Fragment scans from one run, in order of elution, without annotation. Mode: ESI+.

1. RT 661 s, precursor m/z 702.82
430.91|1.00
226.95|0.98
158.96|0.48
362.93|0.28
498.90|0.25
669.96|0.25
566.88|0.25
294.94|0.16
634.88|0.16
431.92|0.15
702.86|0.14
700.47|0.13
528.35|0.10
570.87|0.09
431.44|0.09
528.31|0.09
669.46|0.09
699.47|0.09
702.49|0.08
659.47|0.08
228.95|0.07
567.29|0.07
364.92|0.07
576.85|0.07
641.51|0.07
147.13|0.07
290.90|0.07
699.51|0.07
496.34|0.07
589.36|0.07
698.97|0.07
576.37|0.07
211.13|0.06
219.54|0.06
235.36|0.06
266.29|0.06

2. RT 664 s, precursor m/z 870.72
226.95|1.00
430.91|0.31
456.83|0.18
498.90|0.16
362.92|0.15
635.42|0.13
867.57|0.13
731.82|0.11
522.60|0.11
566.88|0.11
702.92|0.11
158.97|0.11
422.89|0.11
191.07|0.10
283.27|0.10
378.91|0.10
300.90|0.10
334.05|0.10
532.85|0.10
868.75|0.10
600.95|0.10
228.95|0.09
373.16|0.09
87.24|0.09
498.94|0.09
698.30|0.09
413.15|0.08
448.11|0.08
468.12|0.08
615.43|0.08
704.96|0.08
734.70|0.08
870.58|0.08
273.15|0.08
294.94|0.08
323.86|0.08

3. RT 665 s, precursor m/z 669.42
669.46|1.00
226.95|0.18
362.92|0.14
158.96|0.09
669.63|0.09
430.92|0.06
369.26|0.06
669.40|0.05
666.98|0.05
119.69|0.05
648.68|0.05
272.19|0.04
664.71|0.04
188.09|0.04
286.94|0.04
665.93|0.04
529.86|0.04
582.89|0.04
283.73|0.04
389.30|0.04
667.11|0.04
669.29|0.04
330.25|0.04
259.92|0.03
497.29|0.03
667.77|0.03
498.88|0.03
666.52|0.03
101.74|0.03
294.93|0.03
362.22|0.03
641.47|0.03
666.70|0.03
311.29|0.03
363.94|0.03
667.16|0.03

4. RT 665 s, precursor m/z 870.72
226.95|1.00
430.91|0.31
362.93|0.24
158.96|0.21
566.88|0.18
702.87|0.15
845.72|0.13
634.87|0.11
740.10|0.10
631.79|0.10
498.91|0.10
287.10|0.09
774.85|0.09
191.94|0.09
535.34|0.09
523.70|0.09
198.16|0.09
270.97|0.08
294.94|0.08
390.33|0.08
456.85|0.08
310.03|0.08
431.92|0.08
442.31|0.08
174.95|0.08
502.97|0.08
644.11|0.08
434.94|0.08
480.51|0.08
756.82|0.08
61.04|0.07
409.14|0.07
594.97|0.07
721.76|0.07
494.59|0.07
822.91|0.07

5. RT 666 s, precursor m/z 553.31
497.28|1.00
498.28|0.56
553.38|0.20
441.22|0.14
550.63|0.14
442.21|0.11
550.58|0.10
430.91|0.07
385.15|0.07
551.63|0.07
417.23|0.07
551.36|0.06
343.73|0.06
550.70|0.06
320.86|0.06
226.96|0.05
439.26|0.05
553.59|0.05
176.84|0.05
458.80|0.05
497.99|0.05
531.36|0.05
537.42|0.05
246.11|0.05
406.61|0.05
523.89|0.05
192.07|0.05
453.02|0.05
116.69|0.05
325.55|0.05
352.89|0.05
487.23|0.05
125.67|0.04
216.92|0.04
329.09|0.04
499.28|0.04

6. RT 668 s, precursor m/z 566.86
226.95|1.00
362.93|0.78
430.91|0.57
294.94|0.31
158.96|0.22
431.91|0.17
84.81|0.11
554.07|0.11
363.92|0.11
88.44|0.10
566.87|0.09
469.32|0.09
566.62|0.09
77.39|0.09
564.35|0.08
285.05|0.08
334.41|0.08
371.24|0.08
466.55|0.08
252.88|0.08
284.30|0.08
295.96|0.08
296.95|0.08
320.86|0.08
456.83|0.08
259.04|0.07
432.92|0.07
499.43|0.07
226.85|0.07
228.96|0.07
295.94|0.07
159.00|0.07
565.24|0.07
235.13|0.07
497.14|0.07
227.87|0.06

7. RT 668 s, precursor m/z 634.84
226.95|1.00
362.93|0.52
430.91|0.52
158.96|0.44
294.94|0.29
498.90|0.19
155.96|0.14
428.97|0.13
631.58|0.12
540.69|0.11
204.72|0.11
634.67|0.11
431.00|0.10
363.94|0.10
499.82|0.10
502.51|0.10
157.08|0.09
634.86|0.09
371.16|0.09
398.54|0.09
566.87|0.09
566.94|0.09
150.64|0.08
617.40|0.08
231.19|0.08
633.12|0.08
227.95|0.08
254.37|0.08
283.26|0.08
320.88|0.08
432.92|0.08
632.60|0.08
598.95|0.08
630.87|0.08
174.94|0.08
226.88|0.08

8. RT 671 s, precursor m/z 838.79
226.95|1.00
702.86|0.39
566.89|0.38
158.96|0.36
362.92|0.19
294.94|0.17
770.86|0.15
634.88|0.14
227.20|0.11
498.89|0.10
567.88|0.10
158.75|0.10
226.65|0.10
358.15|0.09
704.86|0.09
703.86|0.08
250.24|0.08
227.96|0.08
551.48|0.08
46.45|0.07
515.29|0.07
175.13|0.07
183.12|0.07
362.04|0.07
609.29|0.07
839.04|0.07
500.91|0.07
768.51|0.07
85.55|0.07
465.23|0.07
669.20|0.07
243.94|0.06
298.86|0.06
705.13|0.06
772.86|0.06
241.22|0.06

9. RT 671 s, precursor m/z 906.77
226.95|1.00
362.93|0.41
770.85|0.26
634.88|0.25
158.97|0.18
430.91|0.18
294.94|0.14
498.90|0.13
390.88|0.12
818.82|0.12
216.92|0.11
60.52|0.11
515.25|0.10
704.85|0.10
336.92|0.10
499.90|0.10
603.51|0.10
242.93|0.09
474.36|0.09
508.59|0.09
566.90|0.09
570.88|0.09
702.86|0.09
227.96|0.09
286.99|0.09
903.76|0.09
428.25|0.08
363.04|0.08
525.82|0.08
562.14|0.08
229.12|0.08
556.85|0.08
732.54|0.08
804.78|0.08
473.23|0.07
643.76|0.07

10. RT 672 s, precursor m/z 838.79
226.95|1.00
362.93|0.39
566.89|0.32
430.92|0.25
702.87|0.21
158.96|0.17
567.90|0.16
498.91|0.14
294.94|0.13
770.86|0.12
838.83|0.12
838.57|0.11
195.26|0.10
326.90|0.09
566.98|0.09
200.96|0.09
116.57|0.08
522.62|0.07
836.61|0.07
141.29|0.07
289.89|0.07
505.88|0.07
773.63|0.07
363.94|0.07
541.94|0.07
228.95|0.07
364.93|0.07
422.41|0.07
517.97|0.07
819.75|0.07
704.86|0.07
305.19|0.07
460.94|0.07
512.18|0.07
650.76|0.07
707.47|0.07

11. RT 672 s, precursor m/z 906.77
226.95|1.00
362.92|0.30
158.96|0.17
294.95|0.16
498.90|0.16
227.95|0.16
430.91|0.15
566.89|0.12
770.85|0.12
634.87|0.12
838.83|0.08
702.86|0.08
117.09|0.07
218.92|0.07
431.91|0.07
373.15|0.07
507.14|0.07
283.27|0.06
421.09|0.06
755.76|0.06
164.92|0.06
838.91|0.06
224.95|0.06
363.93|0.06
840.63|0.06
409.14|0.06
741.99|0.06
567.02|0.05
627.39|0.05
420.95|0.05
553.22|0.05
636.97|0.05
906.84|0.05
228.96|0.05
439.16|0.05
573.86|0.05

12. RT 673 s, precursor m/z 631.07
226.95|1.00
362.92|0.47
430.91|0.44
158.96|0.32
631.11|0.28
498.90|0.21
631.43|0.20
294.94|0.20
626.84|0.12
138.26|0.10
270.32|0.10
397.13|0.10
258.26|0.10
628.40|0.10
566.81|0.09
425.14|0.09
618.43|0.09
132.99|0.08
629.29|0.08
520.87|0.08
598.39|0.08
627.55|0.08
628.88|0.08
69.68|0.08
551.34|0.08
552.37|0.08
629.47|0.08
496.16|0.08
326.88|0.07
191.10|0.07
428.93|0.07
90.97|0.07
420.89|0.07
519.44|0.07
409.16|0.07
561.44|0.07

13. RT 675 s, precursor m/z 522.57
522.60|1.00
480.51|0.05
270.32|0.04
520.57|0.03
481.50|0.02
184.89|0.02
226.95|0.02
320.86|0.01
453.34|0.01
522.72|0.01
385.18|0.01
298.35|0.01
166.09|0.01
389.84|0.01
377.70|0.01
228.25|0.01
242.29|0.01
268.30|0.01
430.06|0.01
522.28|0.01
271.32|0.01
351.13|0.01
252.87|0.01
135.01|0.01
158.96|0.01
457.34|0.01
464.43|0.01
508.69|0.01
520.12|0.01
433.76|0.01
359.08|0.01
522.44|0.01
208.21|0.01
390.88|0.01
465.24|0.01
349.99|0.01

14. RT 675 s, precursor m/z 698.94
226.95|1.00
430.92|0.66
362.93|0.38
498.90|0.22
698.99|0.21
566.90|0.17
669.46|0.17
311.30|0.14
235.13|0.11
294.94|0.10
634.88|0.10
478.97|0.10
567.23|0.10
463.84|0.09
51.77|0.08
158.96|0.08
631.08|0.08
412.17|0.08
334.26|0.08
589.28|0.08
218.93|0.08
628.61|0.07
630.88|0.07
352.90|0.07
128.03|0.07
227.01|0.07
489.78|0.07
599.52|0.07
354.84|0.07
388.85|0.07
685.03|0.07
431.90|0.06
509.37|0.06
530.87|0.06
290.97|0.06
430.84|0.06

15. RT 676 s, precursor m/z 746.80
709.38|1.00
711.37|0.27
226.95|0.27
710.39|0.21
746.83|0.15
200.95|0.12
693.33|0.12
694.35|0.11
430.91|0.10
199.98|0.07
313.17|0.07
95.38|0.07
746.98|0.07
158.96|0.07
675.42|0.07
175.95|0.06
438.97|0.06
244.94|0.06
463.82|0.06
472.91|0.06
299.20|0.06
540.80|0.06
160.97|0.06
495.56|0.06
263.12|0.06
472.86|0.06
637.27|0.06
676.76|0.06
243.70|0.05
436.30|0.05
496.86|0.05
658.85|0.05
702.91|0.05
227.95|0.05
332.01|0.05
360.19|0.05

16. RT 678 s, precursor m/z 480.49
480.51|1.00
256.27|0.14
228.23|0.11
478.30|0.07
480.25|0.07
162.95|0.07
478.41|0.07
388.38|0.07
240.24|0.06
320.87|0.06
249.12|0.06
454.76|0.06
381.29|0.06
226.95|0.06
284.29|0.06
313.32|0.06
285.30|0.05
477.39|0.05
308.34|0.05
356.96|0.05
354.37|0.05
420.82|0.05
477.49|0.05
480.39|0.05
199.57|0.05
389.22|0.05
480.19|0.05
451.35|0.05
456.88|0.05
257.27|0.05
349.91|0.05
421.75|0.05
480.78|0.05
474.90|0.05
243.94|0.05
411.01|0.04

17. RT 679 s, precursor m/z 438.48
438.51|1.00
242.28|0.09
371.17|0.07
421.12|0.07
90.24|0.06
436.28|0.05
438.30|0.05
226.95|0.05
370.20|0.05
372.16|0.05
389.86|0.05
231.74|0.05
214.24|0.04
253.88|0.04
285.73|0.04
216.25|0.04
335.07|0.04
438.13|0.04
111.26|0.04
186.22|0.04
377.24|0.04
386.65|0.04

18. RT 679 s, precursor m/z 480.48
480.52|1.00
106.95|0.09
256.27|0.09
248.16|0.07
411.18|0.07
450.30|0.07
116.11|0.07
242.93|0.07
326.04|0.07
158.96|0.06
68.98|0.06
438.46|0.06
349.02|0.06
185.52|0.06
225.23|0.05
478.50|0.05
478.29|0.05
226.95|0.05
441.30|0.05
480.35|0.05
228.23|0.05
477.48|0.05
292.20|0.05
344.12|0.05

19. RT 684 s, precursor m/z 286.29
286.31|1.00
284.29|0.15
145.13|0.10
279.91|0.10
133.09|0.09
145.11|0.08
132.10|0.08
165.09|0.08
186.11|0.08
135.70|0.07
80.39|0.07
111.48|0.07
130.99|0.07
226.85|0.07
284.33|0.06
244.65|0.06
245.88|0.06
247.12|0.06
286.24|0.06
261.89|0.06
284.20|0.06

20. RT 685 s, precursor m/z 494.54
494.57|1.00
226.95|0.05
158.97|0.02
494.88|0.01
270.31|0.01
425.13|0.01
242.29|0.01
362.93|0.01
494.44|0.01
494.31|0.01
388.23|0.01
494.74|0.01
193.20|0.01
288.97|0.01
457.45|0.01
298.32|0.01
378.91|0.01
416.93|0.01
243.29|0.01
390.34|0.01
491.81|0.01
494.79|0.01
240.26|0.01
474.03|0.01
492.87|0.01
257.26|0.01
426.08|0.01
464.54|0.01
469.10|0.01
492.45|0.01
256.27|0.01
316.96|0.01
437.83|0.01
494.19|0.01
70.90|0.01
276.76|0.01

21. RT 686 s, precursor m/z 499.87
226.95|1.00
158.96|0.28
496.57|0.27
362.93|0.19
227.95|0.17
388.85|0.10
430.91|0.09
294.93|0.09
79.78|0.09
252.88|0.07
112.06|0.06
497.35|0.06
496.83|0.06
103.05|0.06
335.05|0.05
90.98|0.05
467.34|0.05
215.14|0.05
362.27|0.05
173.67|0.05
184.89|0.05
197.09|0.05
285.02|0.05
79.62|0.05
226.90|0.05
229.41|0.05
363.93|0.05
364.92|0.05
482.38|0.05
372.17|0.05
412.34|0.05
294.99|0.04
487.29|0.04
499.52|0.04
237.31|0.04
167.82|0.04

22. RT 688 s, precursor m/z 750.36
709.38|1.00
710.38|0.53
711.38|0.51
226.95|0.32
747.85|0.18
712.38|0.16
713.39|0.12
746.84|0.12
694.36|0.09
362.93|0.09
430.91|0.09
748.85|0.09
498.91|0.08
693.35|0.08
712.50|0.08
200.11|0.08
695.36|0.08
412.38|0.07
389.86|0.07
228.11|0.07
268.45|0.07
702.87|0.07
747.23|0.07
651.74|0.06
684.48|0.06
256.96|0.06
544.92|0.06
670.42|0.06
320.87|0.06
496.54|0.06
710.49|0.06
750.44|0.06
449.85|0.06
568.91|0.06
687.46|0.06
253.87|0.06

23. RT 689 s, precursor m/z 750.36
709.38|1.00
710.38|0.48
711.38|0.36
712.38|0.15
747.85|0.12
746.84|0.10
226.95|0.09
750.50|0.08
158.96|0.08
430.92|0.07
695.34|0.07
714.37|0.05
309.00|0.04
343.14|0.04
713.40|0.04
750.56|0.04
653.35|0.04
362.93|0.04
669.95|0.04
655.36|0.04
49.59|0.04
329.23|0.03
545.17|0.03
601.23|0.03
704.64|0.03
748.86|0.03
457.83|0.03
750.41|0.03
216.93|0.03
358.63|0.03
371.17|0.03
748.80|0.03
106.09|0.03
694.38|0.03
709.30|0.03
374.88|0.03

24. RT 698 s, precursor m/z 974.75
226.95|1.00
362.93|0.58
702.85|0.27
430.91|0.23
158.97|0.23
294.94|0.22
634.87|0.20
498.90|0.20
494.57|0.11
513.20|0.11
336.95|0.10
430.18|0.09
771.86|0.09
770.85|0.08
974.81|0.08
311.29|0.08
251.12|0.08
219.07|0.08
566.90|0.08
200.95|0.08
363.92|0.08
441.30|0.08
472.89|0.07
397.15|0.07
431.91|0.07
522.60|0.07
610.86|0.07
140.15|0.07
331.23|0.07
68.62|0.07
181.95|0.07
812.87|0.07
298.97|0.07
316.32|0.07
406.89|0.07
636.41|0.07

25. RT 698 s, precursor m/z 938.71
226.95|1.00
362.92|0.31
430.91|0.31
634.87|0.20
770.85|0.14
285.04|0.12
225.11|0.11
566.88|0.11
533.24|0.09
635.87|0.09
702.86|0.09
53.93|0.09
293.21|0.09
389.02|0.09
465.23|0.09
283.96|0.08
641.17|0.08
562.33|0.08
625.53|0.08
906.84|0.08
135.00|0.07
901.82|0.07
934.93|0.07
494.57|0.07
511.79|0.07
542.88|0.07
311.29|0.07
335.99|0.07
488.80|0.07
498.19|0.07
507.14|0.07
772.87|0.07
836.52|0.07
425.13|0.07
483.15|0.07
934.54|0.07

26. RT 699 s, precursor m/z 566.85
226.95|1.00
430.91|0.58
362.93|0.55
294.94|0.30
566.61|0.28
158.96|0.19
282.31|0.11
363.93|0.10
227.96|0.10
566.89|0.09
80.22|0.09
90.00|0.08
146.39|0.08
431.92|0.07
525.41|0.07
563.86|0.07
89.50|0.07
525.26|0.07
101.18|0.07
136.10|0.07
364.93|0.07
499.48|0.07
296.45|0.06
562.85|0.06
565.33|0.06
86.45|0.06
430.97|0.06
532.86|0.06
551.25|0.06
295.94|0.06
564.63|0.06
184.90|0.06
529.30|0.06
535.42|0.05
298.33|0.05
366.46|0.05

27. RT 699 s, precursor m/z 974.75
226.95|1.00
362.93|0.41
430.92|0.22
702.86|0.20
294.94|0.19
494.58|0.18
158.97|0.17
770.83|0.15
838.85|0.13
227.96|0.12
838.95|0.12
634.86|0.12
363.87|0.11
71.13|0.11
803.47|0.09
737.89|0.09
106.94|0.09
428.14|0.09
124.76|0.09
411.08|0.09
101.07|0.08
200.96|0.08
321.85|0.08
498.94|0.08
237.14|0.08
468.02|0.08
840.81|0.08
401.93|0.08
446.89|0.08
683.88|0.08
840.90|0.08
920.91|0.08
253.97|0.07
280.98|0.07
498.89|0.07
703.86|0.07

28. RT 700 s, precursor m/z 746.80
709.38|1.00
746.84|0.38
710.38|0.35
226.95|0.29
711.38|0.26
158.97|0.21
430.91|0.18
744.83|0.13
540.90|0.10
336.93|0.10
693.35|0.10
660.81|0.09
214.15|0.09
404.91|0.09
329.85|0.09
693.40|0.09
269.19|0.09
391.54|0.08
695.35|0.08
228.97|0.08
476.96|0.08
51.56|0.08
219.09|0.08
385.17|0.08
620.01|0.08
680.18|0.08
201.95|0.07
228.95|0.07
473.90|0.07
540.95|0.07
566.89|0.07
640.17|0.07
655.34|0.07
447.90|0.07
80.13|0.07
657.75|0.07

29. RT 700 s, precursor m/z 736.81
226.95|1.00
430.92|0.37
362.93|0.26
363.93|0.20
566.89|0.18
158.96|0.13
733.84|0.13
736.49|0.12
499.90|0.12
733.48|0.12
349.24|0.11
251.10|0.10
227.02|0.10
702.86|0.10
157.02|0.09
498.90|0.09
218.56|0.08
254.11|0.08
634.88|0.08
365.06|0.08
734.33|0.08
579.87|0.08
257.09|0.08
437.87|0.08
507.13|0.08
538.70|0.08
270.32|0.07
279.08|0.07
617.40|0.07
692.84|0.07
294.95|0.07
298.85|0.07
454.70|0.07
329.24|0.07
572.57|0.07
695.13|0.07

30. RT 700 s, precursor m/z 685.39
685.43|1.00
226.95|0.05
158.97|0.03
685.74|0.02
430.92|0.02
362.92|0.02
404.91|0.02
599.39|0.02
683.64|0.02
683.16|0.02
615.18|0.02
650.88|0.01
344.24|0.01
498.96|0.01
681.50|0.01
381.04|0.01
438.22|0.01
107.97|0.01
502.90|0.01
614.66|0.01
665.45|0.01
363.93|0.01
378.91|0.01
260.92|0.01
268.21|0.01
311.93|0.01
642.34|0.01
252.88|0.01
438.85|0.01
585.19|0.01
670.30|0.01
685.70|0.01
159.97|0.01
289.17|0.01
431.92|0.01
503.10|0.01

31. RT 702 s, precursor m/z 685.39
685.44|1.00
226.95|0.01
430.91|0.01
683.43|0.01

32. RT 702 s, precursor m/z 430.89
226.95|1.00
362.92|0.15
158.96|0.11
429.23|0.07
227.96|0.07
90.99|0.06
431.26|0.06
215.64|0.05
141.16|0.05
86.48|0.05
252.88|0.05
228.96|0.05
428.30|0.05
429.32|0.05
199.10|0.04
177.18|0.04

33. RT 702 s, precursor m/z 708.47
495.27|1.00
708.51|0.87
663.45|0.83
664.46|0.56
439.20|0.41
551.33|0.40
552.33|0.35
496.27|0.31
383.15|0.21
226.95|0.19
665.46|0.18
607.39|0.17
575.12|0.16
371.16|0.16
362.91|0.14
608.39|0.14
498.90|0.14
583.87|0.12
553.33|0.11
642.96|0.11
687.49|0.11
440.15|0.10
489.03|0.10
665.56|0.10
572.92|0.10
669.47|0.10
706.94|0.09
641.47|0.09
158.97|0.09
706.42|0.09
706.80|0.09
451.67|0.09
497.25|0.09
642.56|0.09
350.59|0.08
498.27|0.08

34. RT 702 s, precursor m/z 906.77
226.95|1.00
770.85|0.36
634.88|0.28
362.92|0.23
158.96|0.23
294.95|0.23
838.83|0.20
430.92|0.19
702.87|0.18
566.88|0.17
227.96|0.14
388.87|0.10
498.90|0.09
259.09|0.09
425.70|0.09
903.53|0.09
241.18|0.09
228.95|0.09
687.43|0.09
310.09|0.08
256.02|0.08
703.86|0.08
404.95|0.08
392.77|0.08
771.84|0.08
47.61|0.08
494.56|0.08
240.15|0.08
263.19|0.07
519.04|0.07
586.96|0.07
661.27|0.07
242.19|0.07
346.16|0.07
125.27|0.07
197.82|0.07

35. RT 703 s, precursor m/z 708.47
495.27|1.00
708.51|0.99
663.45|0.70
496.27|0.40
551.33|0.39
664.46|0.39
439.21|0.18
607.39|0.17
552.33|0.10
497.27|0.10
226.95|0.09
507.13|0.08
608.39|0.08
235.13|0.07
440.21|0.07
665.45|0.07
666.47|0.07
241.40|0.06
705.48|0.06
474.70|0.05
706.47|0.05
706.44|0.05
551.44|0.05
594.16|0.05
592.80|0.05
327.09|0.04
467.15|0.04
158.97|0.04
383.14|0.04
706.15|0.04
55.70|0.04
471.00|0.04
527.98|0.04
441.21|0.04
575.13|0.04
173.16|0.04

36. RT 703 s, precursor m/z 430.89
226.95|1.00
158.97|0.33
294.94|0.12
227.96|0.07
429.30|0.07
228.96|0.07
362.95|0.06
339.24|0.06
372.18|0.06
52.78|0.06
360.94|0.06
428.75|0.06
147.42|0.05
252.44|0.05
428.24|0.05
148.19|0.05
252.87|0.04
199.28|0.04
239.96|0.04
414.98|0.04
429.20|0.04
223.17|0.04

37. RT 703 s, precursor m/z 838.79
226.95|1.00
566.89|0.35
362.93|0.26
634.88|0.26
430.91|0.19
158.96|0.19
702.86|0.18
176.13|0.17
703.86|0.12
567.90|0.11
635.87|0.10
191.98|0.09
498.90|0.09
770.86|0.09
175.12|0.08
363.93|0.08
227.96|0.08
174.13|0.08
704.85|0.07
214.99|0.07
726.46|0.07
99.56|0.07
178.14|0.07
179.11|0.07
179.16|0.07
384.68|0.07
523.51|0.07
90.97|0.06
159.97|0.06
173.08|0.06
642.17|0.06
772.51|0.06
490.87|0.06
496.98|0.06
499.90|0.06
428.23|0.06

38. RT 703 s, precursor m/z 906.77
226.95|1.00
430.91|0.22
634.88|0.20
770.85|0.18
498.90|0.15
566.89|0.15
702.87|0.15
158.97|0.12
249.15|0.12
242.28|0.11
362.93|0.10
635.88|0.09
686.54|0.09
243.12|0.08
838.82|0.08
193.08|0.08
268.96|0.08
907.13|0.08
357.20|0.08
242.10|0.07
245.13|0.07
702.98|0.07
296.99|0.07
301.89|0.07
363.93|0.07
139.56|0.07
447.91|0.07
903.81|0.07
75.83|0.07
475.32|0.07
242.18|0.06
906.86|0.06
191.08|0.06
251.07|0.06
745.67|0.06
772.84|0.06

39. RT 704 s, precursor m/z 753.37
685.44|1.00
711.38|0.70
709.38|0.61
686.44|0.42
710.39|0.38
712.38|0.25
687.44|0.18
713.38|0.16
753.43|0.15
226.95|0.13
158.97|0.09
653.32|0.09
751.49|0.07
693.37|0.07
640.33|0.07
694.35|0.07
306.33|0.06
686.85|0.06
378.91|0.06
671.12|0.06
750.45|0.06
685.56|0.06
649.40|0.05
200.96|0.05
539.30|0.05
709.45|0.05
696.37|0.05
676.00|0.05
708.25|0.05
750.52|0.05
750.56|0.05
294.93|0.05
566.89|0.05
714.38|0.05
129.99|0.05
226.99|0.05

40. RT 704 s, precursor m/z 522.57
522.60|1.00
320.87|0.04
522.42|0.03
270.32|0.03
520.58|0.03
522.88|0.03
388.85|0.03
135.06|0.02
519.35|0.02
428.37|0.02
226.96|0.02
282.32|0.02
485.79|0.02
513.20|0.02
522.27|0.02
455.73|0.02
217.77|0.02
522.69|0.02
440.97|0.02
298.35|0.02
372.17|0.02
387.15|0.02
214.15|0.01
288.03|0.01
519.44|0.01
439.43|0.01
519.01|0.01
166.09|0.01
324.89|0.01
414.33|0.01
453.02|0.01
216.93|0.01
255.05|0.01
307.73|0.01
484.82|0.01
349.31|0.01

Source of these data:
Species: Cyanobacteria
MS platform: maXis
Preparation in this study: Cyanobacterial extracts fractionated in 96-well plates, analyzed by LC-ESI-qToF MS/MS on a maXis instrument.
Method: LC-ESI-qToF MS/MS, maXis
Project: Cyanobacteria
MassIVE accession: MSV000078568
